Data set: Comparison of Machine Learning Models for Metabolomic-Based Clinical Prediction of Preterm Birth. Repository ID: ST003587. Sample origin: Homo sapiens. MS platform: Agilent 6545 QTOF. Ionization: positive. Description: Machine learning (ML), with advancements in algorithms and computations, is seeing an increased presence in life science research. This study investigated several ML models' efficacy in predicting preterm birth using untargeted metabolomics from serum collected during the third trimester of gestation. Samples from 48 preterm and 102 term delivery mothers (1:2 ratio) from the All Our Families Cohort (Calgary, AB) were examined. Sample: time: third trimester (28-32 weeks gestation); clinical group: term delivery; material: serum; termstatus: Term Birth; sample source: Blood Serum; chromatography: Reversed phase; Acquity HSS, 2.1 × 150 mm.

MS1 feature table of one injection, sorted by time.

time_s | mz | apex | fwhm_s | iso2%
188 | 150.091 | 1.6e3 | 3 | -
188 | 315.104 | 1.1e3 | 9 | -
188 | 172.133 | 2.4e3 | 4 | -
188 | 200.127 | 1.0e3 | 3 | -
189 | 251.055 | 1.6e3 | 3 | -
189 | 319.135 | 1.2e3 | 5 | -
189 | 144.080 | 8.7e2 | 8 | -
189 | 219.054 | 5.1e3 | 5 | -
189 | 87.028 | 1.7e3 | 5 | -
190 | 224.089 | 4.0e3 | 8 | -
190 | 107.541 | 1.6e3 | 4 | -
190 | 204.159 | 9.7e2 | 4 | -
190 | 280.078 | 8.2e2 | 5 | -
190 | 183.063 | 4.3e3 | 7 | -
190 | 301.132 | 3.1e3 | 3 | -
191 | 329.203 | 3.5e3 | 3 | -
191 | 173.129 | 2.0e3 | 4 | -
191 | 106.041 | 1.0e3 | 4 | -
191 | 156.102 | 5.2e3 | 4 | -
191 | 227.138 | 3.5e3 | 4 | -
191 | 367.230 | 2.5e3 | 3 | -
191 | 173.080 | 2.0e3 | 7 | -
191 | 242.100 | 1.6e3 | 6 | -
191 | 235.055 | 7.9e2 | 4 | -
191 | 258.206 | 1.8e3 | 4 | -
191 | 126.554 | 1.6e3 | 3 | -
191 | 128.107 | 9.0e2 | 4 | -
192 | 100.112 | 9.3e2 | 4 | -
192 | 149.070 | 8.9e2 | 3 | -
192 | 146.117 | 2.2e3 | 4 | -
192 | 247.114 | 4.3e3 | 5 | 8
192 | 185.128 | 3.0e3 | 4 | -
192 | 277.121 | 1.6e3 | 17 | -
193 | 126.055 | 2.8e3 | 4 | -
193 | 168.099 | 1.7e3 | 5 | -
193 | 108.044 | 1.6e3 | 4 | -
193 | 379.182 | 7.9e2 | 4 | -
193 | 211.094 | 5.6e3 | 14 | -
193 | 227.052 | 1.5e3 | 5 | -
193 | 221.089 | 4.5e3 | 5 | -
193 | 193.084 | 1.0e3 | 5 | -
194 | 208.094 | 2.3e3 | 13 | -
194 | 199.106 | 1.4e3 | 2 | -
194 | 267.141 | 1.2e3 | 3 | -
194 | 111.043 | 9.8e2 | 4 | -
194 | 303.103 | 1.7e3 | 5 | -
194 | 190.143 | 7.9e2 | 4 | -
195 | 143.070 | 1.8e3 | 4 | -
195 | 165.052 | 8.3e2 | 5 | -
195 | 214.143 | 1.2e3 | 4 | -
195 | 334.172 | 9.7e2 | 5 | -
195 | 253.067 | 8.1e2 | 6 | -
196 | 140.143 | 1.7e3 | 3 | -
196 | 259.114 | 1.1e3 | 20 | -
196 | 113.059 | 8.3e2 | 5 | -
196 | 165.112 | 4.1e3 | 3 | -
196 | 276.143 | 2.8e3 | 4 | -
196 | 249.064 | 1.5e3 | 4 | -
196 | 102.033 | 1.3e3 | 4 | -
196 | 255.083 | 1.2e3 | 11 | -
196 | 182.138 | 8.3e2 | 3 | -
196 | 175.034 | 3.4e3 | 5 | -
196 | 169.017 | 2.0e3 | 4 | -
196 | 966.338 | 9.5e2 | 3 | -
196 | 131.036 | 7.5e2 | 5 | -
197 | 260.110 | 2.1e3 | 3 | -
197 | 491.655 | 1.8e3 | 3 | -
197 | 189.075 | 1.2e3 | 4 | -
197 | 153.052 | 1.5e3 | 6 | -
197 | 244.128 | 1.4e3 | 4 | -
197 | 472.682 | 7.8e2 | 4 | -
197 | 301.125 | 5.8e3 | 8 | -
197 | 169.060 | 1.8e3 | 4 | -
197 | 164.068 | 1.3e3 | 7 | -
197 | 335.156 | 1.1e3 | 8 | -
197 | 105.525 | 9.8e2 | 4 | -
198 | 258.169 | 2.9e3 | 3 | -
198 | 273.130 | 1.7e3 | 8 | -
198 | 250.104 | 1.6e3 | 4 | -
198 | 283.164 | 1.5e3 | 12 | -
198 | 256.115 | 1.3e3 | 6 | -
198 | 272.135 | 8.1e2 | 3 | -
199 | 191.092 | 3.0e3 | 3 | -
199 | 207.072 | 2.2e3 | 3 | -
199 | 196.094 | 7.8e2 | 12 | -
199 | 152.070 | 8.0e2 | 5 | -
200 | 191.042 | 7.5e2 | 5 | -
200 | 225.073 | 4.3e3 | 7 | -
200 | 199.059 | 3.9e3 | 5 | -
200 | 269.119 | 2.1e3 | 12 | -
200 | 197.128 | 1.0e3 | 4 | -
200 | 582.297 | 3.4e3 | 4 | -
201 | 323.156 | 3.2e3 | 10 | -
201 | 171.062 | 1.1e3 | 6 | -
201 | 220.058 | 9.2e2 | 3 | -
201 | 248.124 | 8.9e2 | 4 | -
201 | 290.099 | 7.8e2 | 10 | -
201 | 271.114 | 3.9e3 | 8 | -
201 | 173.018 | 2.3e3 | 4 | -
201 | 182.080 | 2.3e3 | 6 | -
